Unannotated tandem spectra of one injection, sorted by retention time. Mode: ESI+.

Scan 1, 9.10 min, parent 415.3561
strong (>30%): 151.073
medium (5-30%): 339.292 192.102 191.103 177.088 173.092 133.099 95.081
weak (<5%): 185.124 165.086

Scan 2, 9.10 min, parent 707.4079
strong (>30%): 337.103
medium (5-30%): 705.377 366.137 365.134 338.103
weak (<5%): 705.480 705.450 393.302 317.006

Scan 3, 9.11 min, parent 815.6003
strong (>30%): 445.289 393.294 184.069
medium (5-30%): 813.560 812.556 446.292 445.231 433.308 394.305 337.107

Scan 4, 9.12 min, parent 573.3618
strong (>30%): 257.026
medium (5-30%): 337.096 258.028 239.014 211.021 183.025 171.025 165.015
weak (<5%): 571.398 313.093

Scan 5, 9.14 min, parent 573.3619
strong (>30%): 257.026 171.026
medium (5-30%): 365.134 337.104 258.032 243.013 239.014 227.090 211.019 183.025

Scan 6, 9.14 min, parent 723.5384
strong (>30%): 721.380 543.441 542.436 447.295 349.256 337.102 291.212 233.172 175.130 117.086

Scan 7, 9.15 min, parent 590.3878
strong (>30%): 257.027
medium (5-30%): 258.030 255.013 239.016 236.999 211.021 209.004 183.025
weak (<5%): 193.008 165.015

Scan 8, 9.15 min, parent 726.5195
strong (>30%): 726.522 724.496 723.484 563.380 505.334 389.248 291.213 233.172 175.128 117.088

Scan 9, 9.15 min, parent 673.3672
strong (>30%): 673.366 407.201
medium (5-30%): 617.311 543.234 435.202 408.208 349.268 305.062 279.119 251.125

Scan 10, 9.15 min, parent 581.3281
strong (>30%): 581.329 479.262
medium (5-30%): 579.421 526.275 525.260 481.272 480.260 405.182 305.131 139.106

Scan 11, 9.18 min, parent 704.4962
strong (>30%): 701.426 542.438 540.456 365.134 337.102
medium (5-30%): 702.434 543.447 369.079 323.075 163.072

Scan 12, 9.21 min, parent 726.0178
strong (>30%): 724.479 723.478 563.372 337.101 233.172 186.119 175.129 157.120 117.087 115.073

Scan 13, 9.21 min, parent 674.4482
strong (>30%): 435.200 407.203 379.138 365.133 323.074 305.062 277.071
medium (5-30%): 337.102 324.080 279.118

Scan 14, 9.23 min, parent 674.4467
strong (>30%): 435.197 379.137 365.134 337.100 323.072 305.064 277.066
medium (5-30%): 407.202 380.143 324.077

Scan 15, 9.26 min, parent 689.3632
strong (>30%): 689.362 687.484 479.260
medium (5-30%): 687.429 686.943 633.287 497.271 480.258 423.197 215.010

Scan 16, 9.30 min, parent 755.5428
strong (>30%): 755.545 753.546 722.549 560.508 291.216 184.068 175.130
medium (5-30%): 407.297 365.129 185.075

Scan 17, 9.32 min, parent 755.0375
strong (>30%): 755.042 560.508 389.248 233.173 186.118 184.070 175.128 157.120 117.087
medium (5-30%): 505.328

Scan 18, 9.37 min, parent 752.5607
strong (>30%): 505.338 465.337 389.246 365.133 291.217 233.170 175.129 117.087
medium (5-30%): 563.382 407.298

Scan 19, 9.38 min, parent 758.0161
strong (>30%): 758.018 184.070
medium (5-30%): 737.497 679.457 621.417 505.330 447.292 389.250 175.130 117.087

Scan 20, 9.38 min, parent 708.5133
strong (>30%): 706.380 705.382 365.133
medium (5-30%): 706.510 706.484 705.523 705.469 379.325 366.131 319.212

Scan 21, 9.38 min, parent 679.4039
strong (>30%): 679.405 366.137 365.133 337.104
medium (5-30%): 677.491 677.385 367.140 338.102 321.058 133.082

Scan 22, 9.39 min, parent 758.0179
strong (>30%): 758.016 184.071
medium (5-30%): 755.553 679.456 505.331 447.293 389.253 233.174 185.074 175.130

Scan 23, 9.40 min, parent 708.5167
strong (>30%): 706.386 705.384 366.139 365.132
medium (5-30%): 705.455 337.101 279.177 233.184 175.129 87.039

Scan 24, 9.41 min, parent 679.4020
strong (>30%): 679.397 365.133 337.101
medium (5-30%): 677.465 677.390 623.342 366.180 366.135 135.111
weak (<5%): 173.127

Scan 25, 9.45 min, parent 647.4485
strong (>30%): 647.444 645.407 337.104 335.180 291.186
medium (5-30%): 645.497 644.400 333.200 277.215 207.096

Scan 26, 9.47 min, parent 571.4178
strong (>30%): 571.414
medium (5-30%): 569.429 337.108 263.230 249.102 131.066 123.080 113.132 111.042 85.094

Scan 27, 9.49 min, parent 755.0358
strong (>30%): 753.522 337.102 233.170 184.070 175.130 157.119
medium (5-30%): 503.321 365.138 185.113 173.113

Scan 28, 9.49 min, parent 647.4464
strong (>30%): 337.104 291.192
medium (5-30%): 647.442 645.486 645.443 586.411 351.212 335.184 292.196 207.098

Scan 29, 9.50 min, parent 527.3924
strong (>30%): 527.390
medium (5-30%): 525.399 384.365 327.210 297.221 159.115 155.067 137.127 119.085 108.080

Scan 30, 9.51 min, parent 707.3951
strong (>30%): 707.396
medium (5-30%): 651.334 366.136 365.133
weak (<5%): 705.372 652.337 633.324 578.269 577.263 355.263

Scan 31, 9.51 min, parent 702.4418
strong (>30%): 369.079 313.017 295.005
medium (5-30%): 481.209 425.143 323.077 296.005 267.011 249.001 223.020

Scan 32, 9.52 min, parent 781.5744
strong (>30%): 184.070
medium (5-30%): 779.527 779.439 447.291 443.282 337.100 233.173 186.120 175.130 99.074

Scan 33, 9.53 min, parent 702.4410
strong (>30%): 369.080 313.018 295.006
medium (5-30%): 425.146 296.010 276.995 267.010 251.017 248.998 223.019

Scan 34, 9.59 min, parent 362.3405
strong (>30%): 163.072 105.030
medium (5-30%): 362.343 164.075 138.123 106.061 106.032 95.083 78.040
weak (<5%): 105.087

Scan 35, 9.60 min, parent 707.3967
strong (>30%): 707.396
medium (5-30%): 653.347 651.333 577.263 365.133 315.034 297.021
weak (<5%): 652.337 371.093 333.036

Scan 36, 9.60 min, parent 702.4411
strong (>30%): 315.032 313.017 297.022 295.007 267.012
medium (5-30%): 425.143 369.080 296.011 249.000 223.019

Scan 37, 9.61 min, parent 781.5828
strong (>30%): 779.453 407.300 349.256 291.213 273.185 233.172 184.071 175.129 117.087 115.071

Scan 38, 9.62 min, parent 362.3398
strong (>30%): 105.029
medium (5-30%): 362.337 163.074 106.031 105.083
weak (<5%): 275.172 140.104 112.070 106.061 77.034

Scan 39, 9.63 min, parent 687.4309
strong (>30%): 315.033 297.023
medium (5-30%): 357.080 316.037 298.027 295.004 251.014 225.035 223.021 211.022

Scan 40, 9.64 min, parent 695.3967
strong (>30%): 695.393
medium (5-30%): 693.467 692.508 621.320 593.328 399.239 324.286 197.150
weak (<5%): 595.343 537.262

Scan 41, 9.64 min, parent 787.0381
strong (>30%): 787.039 784.577 563.376 447.292 389.248 186.121 184.070 117.087
medium (5-30%): 784.056 337.103

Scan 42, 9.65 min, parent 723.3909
strong (>30%): 723.390
medium (5-30%): 668.333 667.328 611.266
weak (<5%): 721.489 721.408 669.349 424.208 337.099 333.033

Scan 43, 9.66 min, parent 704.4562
strong (>30%): 315.033 297.022
medium (5-30%): 651.333 427.159 371.095 337.103 313.017 295.005 248.999 225.036

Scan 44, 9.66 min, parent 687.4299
strong (>30%): 315.031 297.020
medium (5-30%): 687.423 685.483 337.102 298.028 267.010 255.011 225.037 211.017

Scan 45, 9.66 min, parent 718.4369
strong (>30%): 424.201 423.200 367.136 323.147 295.149 239.088
medium (5-30%): 498.273 497.272 397.220 236.998

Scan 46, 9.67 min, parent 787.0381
strong (>30%): 787.035 784.579 563.371 505.331 447.291 184.070 175.130 157.119 117.089
medium (5-30%): 389.246

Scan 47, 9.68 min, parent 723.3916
strong (>30%): 723.394
medium (5-30%): 721.407 668.332 667.332 337.103
weak (<5%): 720.408 665.354 621.326 611.262 413.266

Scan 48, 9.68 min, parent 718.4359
strong (>30%): 525.267 423.200 397.226 329.011 323.148 311.000 264.995
medium (5-30%): 497.276 367.137 236.999

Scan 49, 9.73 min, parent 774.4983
strong (>30%): 423.128 367.064 349.054 303.049 184.072
medium (5-30%): 772.522 535.254 479.192 405.114 305.098

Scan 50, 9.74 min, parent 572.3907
strong (>30%): 572.390
medium (5-30%): 512.365 461.274 460.262 400.244 288.121 266.135 248.124 202.120 201.165

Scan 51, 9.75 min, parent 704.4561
strong (>30%): 337.103 315.031 297.022
medium (5-30%): 427.163 371.096 365.133 355.263 316.038 298.025 225.037

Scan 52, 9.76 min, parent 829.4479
strong (>30%): 829.444
medium (5-30%): 827.613 827.569 826.609 561.355 489.353 407.204 365.133 337.109 184.069

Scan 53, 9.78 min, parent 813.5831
strong (>30%): 813.582 811.583 811.105 563.374 505.329 447.288 389.250 233.172 175.130 117.088

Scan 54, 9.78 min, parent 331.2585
strong (>30%): 149.054 105.029
medium (5-30%): 201.059 150.059 106.032

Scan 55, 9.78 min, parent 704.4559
strong (>30%): 365.134 337.100 315.032 297.020
medium (5-30%): 702.500 702.445 701.500 371.096 355.266 184.063

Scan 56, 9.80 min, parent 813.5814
strong (>30%): 813.583 447.293 389.249 273.191 233.172 215.141 175.129 157.118 117.087
medium (5-30%): 505.333

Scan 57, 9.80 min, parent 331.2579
strong (>30%): 149.057 105.028
medium (5-30%): 240.266 150.053 106.029 91.049
weak (<5%): 191.172 188.139 125.071 105.062

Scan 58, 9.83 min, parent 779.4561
strong (>30%): 779.458 337.104
medium (5-30%): 777.445 775.475 723.389 365.141 338.101 315.285 189.114 184.073

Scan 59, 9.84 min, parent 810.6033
strong (>30%): 291.216 233.174 215.144 186.121 175.129 157.119 117.087 115.071
medium (5-30%): 447.294 349.253

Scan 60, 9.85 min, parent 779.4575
strong (>30%): 779.455
medium (5-30%): 777.556 777.473 705.376 365.134 338.339 337.105 279.227 184.068
weak (<5%): 310.157

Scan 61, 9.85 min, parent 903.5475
strong (>30%): 903.545 901.570 901.060 337.105
medium (5-30%): 901.726 900.608 477.374 289.161 232.133 133.078

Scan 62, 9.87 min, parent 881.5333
strong (>30%): 881.539 879.555 879.468 879.057
medium (5-30%): 878.582 877.466 871.026 555.405 133.079 117.088

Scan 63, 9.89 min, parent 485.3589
strong (>30%): 485.358 483.377
medium (5-30%): 482.371 207.101 198.082 181.126 149.095 132.093 111.111 95.044

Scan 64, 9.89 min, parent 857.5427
strong (>30%): 857.550 855.571 855.071 854.557 555.407 298.163
medium (5-30%): 853.594 175.130 133.082 117.085

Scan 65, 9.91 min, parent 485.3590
strong (>30%): 485.360 483.377
medium (5-30%): 304.227 281.144 260.208 219.061 209.114 207.053 193.116 165.087

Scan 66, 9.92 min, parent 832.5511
strong (>30%): 832.555 555.403 491.369 221.139 184.072 166.087 133.080
medium (5-30%): 612.339 511.380 165.094

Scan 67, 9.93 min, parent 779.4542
strong (>30%): 779.454
medium (5-30%): 777.575 777.527 777.452 705.380 414.299 365.132 337.104 184.068 163.143

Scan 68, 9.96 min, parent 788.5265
strong (>30%): 788.529 786.588 784.585 184.070 177.107 165.088
medium (5-30%): 785.590 556.402 555.403 511.373

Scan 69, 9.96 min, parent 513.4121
strong (>30%): 513.411
medium (5-30%): 511.396 235.130 167.097 109.099
weak (<5%): 211.090 159.062 144.932 134.100 113.057

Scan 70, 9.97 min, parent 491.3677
strong (>30%): 491.372 489.424 489.358 488.425
medium (5-30%): 489.311 488.381 235.129 213.141 209.109 157.045

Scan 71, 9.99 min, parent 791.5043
strong (>30%): 789.524 555.401 477.349 365.137 293.142 233.172 210.114 184.069 165.086 134.083

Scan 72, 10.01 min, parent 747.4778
strong (>30%): 747.474 745.497 555.393 511.380 337.107 293.137 249.110 184.069 165.087 133.082

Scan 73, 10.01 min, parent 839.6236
strong (>30%): 839.630 837.461 349.254 291.212 270.709 233.173 175.130 117.087 115.070
medium (5-30%): 244.162

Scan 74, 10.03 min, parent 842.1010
strong (>30%): 842.100 839.613 563.374 291.217 233.173 215.142 186.121 175.129 157.121 117.086

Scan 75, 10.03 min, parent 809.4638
strong (>30%): 809.464
medium (5-30%): 365.130 184.071
weak (<5%): 807.569 806.561 736.390 735.394 337.104 233.172 146.975

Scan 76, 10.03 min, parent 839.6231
strong (>30%): 839.627 837.466 349.259 291.211 233.171 215.141 186.117 175.129 117.087 115.071

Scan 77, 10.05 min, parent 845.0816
strong (>30%): 845.080 842.601 447.294 389.248 273.182 215.141 186.121
medium (5-30%): 843.098 842.103 505.332

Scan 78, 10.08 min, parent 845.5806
strong (>30%): 845.580 843.102 842.595 842.103 447.294 273.184 215.143 186.122 117.087
medium (5-30%): 244.165

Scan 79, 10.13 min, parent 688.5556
strong (>30%): 355.261 269.096 251.089
medium (5-30%): 686.539 685.521 356.262 321.239 277.216 233.073 205.087

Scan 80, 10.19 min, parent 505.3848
strong (>30%): 505.391 195.099 165.087
medium (5-30%): 503.356 389.301 249.142 235.127 121.077 105.065 79.049

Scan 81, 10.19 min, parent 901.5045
strong (>30%): 901.503
medium (5-30%): 899.624 438.783 337.104
weak (<5%): 899.710 898.629 564.178 303.218 221.142 199.165

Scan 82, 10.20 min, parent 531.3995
strong (>30%): 275.158
medium (5-30%): 529.385 528.433 475.298 276.162 264.265 123.078
weak (<5%): 249.132 109.123 97.096

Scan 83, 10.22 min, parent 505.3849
strong (>30%): 505.382
medium (5-30%): 393.229 281.093 253.109 250.155 249.145 235.129 219.105 195.095 165.086

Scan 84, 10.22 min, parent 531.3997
strong (>30%): 275.159
medium (5-30%): 529.443 529.380 528.435 474.382 276.166 262.143 261.141 251.201 249.142

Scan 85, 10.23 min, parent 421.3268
strong (>30%): 421.327
medium (5-30%): 334.280 333.273 198.998 180.987 162.975 152.994 131.085
weak (<5%): 134.983 111.040

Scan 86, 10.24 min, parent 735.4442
strong (>30%): 337.103
medium (5-30%): 422.331 421.327 338.107
weak (<5%): 733.546 733.483 732.499 325.269 239.147 133.082

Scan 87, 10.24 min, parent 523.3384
strong (>30%): 523.338
medium (5-30%): 521.417 521.379 311.128 243.147 235.132 224.132 223.126 159.111 149.130

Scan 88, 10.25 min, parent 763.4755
strong (>30%): 365.133
medium (5-30%): 761.568 761.478 760.547 759.583 421.329 366.138 337.248 184.069 133.085

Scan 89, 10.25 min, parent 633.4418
strong (>30%): 633.441 631.466
medium (5-30%): 630.494 463.353 445.339 319.181 211.091 191.177 172.047 123.038

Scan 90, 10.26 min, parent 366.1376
strong (>30%): 366.136 284.290 243.095 105.028
medium (5-30%): 310.125 253.190 158.104 130.058 109.098

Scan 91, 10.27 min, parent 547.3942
strong (>30%): 547.395
medium (5-30%): 545.365 337.101 265.176
weak (<5%): 545.403 531.400 267.151 263.118 261.137 143.099

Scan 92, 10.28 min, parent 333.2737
strong (>30%): 149.058 105.029
medium (5-30%): 106.033 104.981 91.047
weak (<5%): 222.101 121.076 105.064

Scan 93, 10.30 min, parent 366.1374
strong (>30%): 284.291 243.095 229.214 163.110 163.075 109.096 105.028
medium (5-30%): 195.097 132.984 131.083

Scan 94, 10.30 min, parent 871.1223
strong (>30%): 871.120 868.650 505.332 291.216 273.186 233.171 215.144 186.120 175.129 157.118

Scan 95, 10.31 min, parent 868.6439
strong (>30%): 868.638 679.459 291.213 262.196 244.164 233.173 215.142 175.129 157.117 117.086

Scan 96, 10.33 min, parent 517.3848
strong (>30%): 235.127 233.112
medium (5-30%): 517.381 515.398 407.241 234.114
weak (<5%): 515.355 251.126 181.047 159.112

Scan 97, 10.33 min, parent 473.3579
strong (>30%): 473.355
medium (5-30%): 471.341 470.361 377.301 261.109 253.001 191.207 191.101 157.083 87.081

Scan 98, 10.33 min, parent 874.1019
strong (>30%): 874.101 871.625 871.127
medium (5-30%): 872.122 679.462 621.414 505.338 447.290 273.185 186.121

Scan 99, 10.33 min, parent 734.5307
strong (>30%): 734.535 454.290 337.101
medium (5-30%): 732.505 731.520 516.274 456.301 455.297 415.301 202.164

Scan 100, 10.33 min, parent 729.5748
strong (>30%): 415.302 414.299
medium (5-30%): 727.508 516.784 516.285 339.267 337.105 238.138 201.161 177.128

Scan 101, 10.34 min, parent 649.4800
strong (>30%): 337.102
medium (5-30%): 649.487 647.450 367.221 338.108
weak (<5%): 368.226 349.215

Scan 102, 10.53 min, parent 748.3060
strong (>30%): 748.305 557.658 514.618 513.613 293.263 249.216 177.184
medium (5-30%): 558.662 188.180 133.139

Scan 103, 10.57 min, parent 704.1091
strong (>30%): 704.108 557.539 514.508 513.503 293.199 249.163
medium (5-30%): 232.175 210.159 177.147 149.124

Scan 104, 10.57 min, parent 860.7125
strong (>30%): 860.711 858.739 858.238 557.543 513.502
medium (5-30%): 856.760 558.542 514.502 188.139 133.109

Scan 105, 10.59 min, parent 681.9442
strong (>30%): 557.420 514.396 513.393 293.137 249.111
medium (5-30%): 365.134 221.136 177.110 149.094 133.082

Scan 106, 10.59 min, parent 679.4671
strong (>30%): 557.420 513.391 293.135 249.109 177.109 149.092 133.082
medium (5-30%): 514.396 365.134 221.135

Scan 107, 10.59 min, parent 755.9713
strong (>30%): 755.976 752.469 751.965 557.420 513.392
medium (5-30%): 728.445 514.397 347.182 249.106 133.081

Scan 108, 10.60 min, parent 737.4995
strong (>30%): 734.458 706.941 706.433 558.422 557.419 514.397 513.389 249.108 149.093 133.081

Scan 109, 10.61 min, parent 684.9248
strong (>30%): 684.925 513.393 293.136 249.111
medium (5-30%): 682.448 681.944 557.420 514.395 232.127 188.100

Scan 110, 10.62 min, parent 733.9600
strong (>30%): 733.953 730.459 729.947 706.437 557.414 513.390 293.136 133.083
medium (5-30%): 706.935 249.105

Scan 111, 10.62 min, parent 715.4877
strong (>30%): 684.928 684.425 557.418 514.398 513.395 293.133 249.108 177.109 133.083
medium (5-30%): 711.941

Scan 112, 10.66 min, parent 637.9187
strong (>30%): 513.391 293.137 249.108 177.110 149.093 133.082
medium (5-30%): 611.325 557.419 514.394 283.172

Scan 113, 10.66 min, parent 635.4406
strong (>30%): 611.330 557.418 514.395 513.393 293.137 249.109 177.109 149.093 133.083
medium (5-30%): 250.113

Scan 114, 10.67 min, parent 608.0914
strong (>30%): 563.375 505.329 447.293 311.290 265.249 247.239 117.085
medium (5-30%): 605.444 389.247 115.072

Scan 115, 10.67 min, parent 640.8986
strong (>30%): 640.899 513.392 293.135 249.109
medium (5-30%): 611.323 557.415 514.396 294.136 166.085 149.091

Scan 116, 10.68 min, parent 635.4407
strong (>30%): 514.396 513.393 293.135 249.109 177.109 149.093
medium (5-30%): 611.326 557.422 188.100 133.082

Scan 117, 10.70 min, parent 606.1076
strong (>30%): 603.459 563.376 505.339 447.290 389.249 313.200 233.174 186.122 175.131 117.088

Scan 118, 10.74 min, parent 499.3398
strong (>30%): 215.101
medium (5-30%): 264.267 250.247 234.106 210.124 194.120 125.127 119.045 109.095 104.007

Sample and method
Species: Homo sapiens
Mass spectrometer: maXis
Study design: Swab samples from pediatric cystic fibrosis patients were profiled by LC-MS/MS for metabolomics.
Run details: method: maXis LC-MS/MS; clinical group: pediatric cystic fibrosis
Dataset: Pediatric CF samples
Accession: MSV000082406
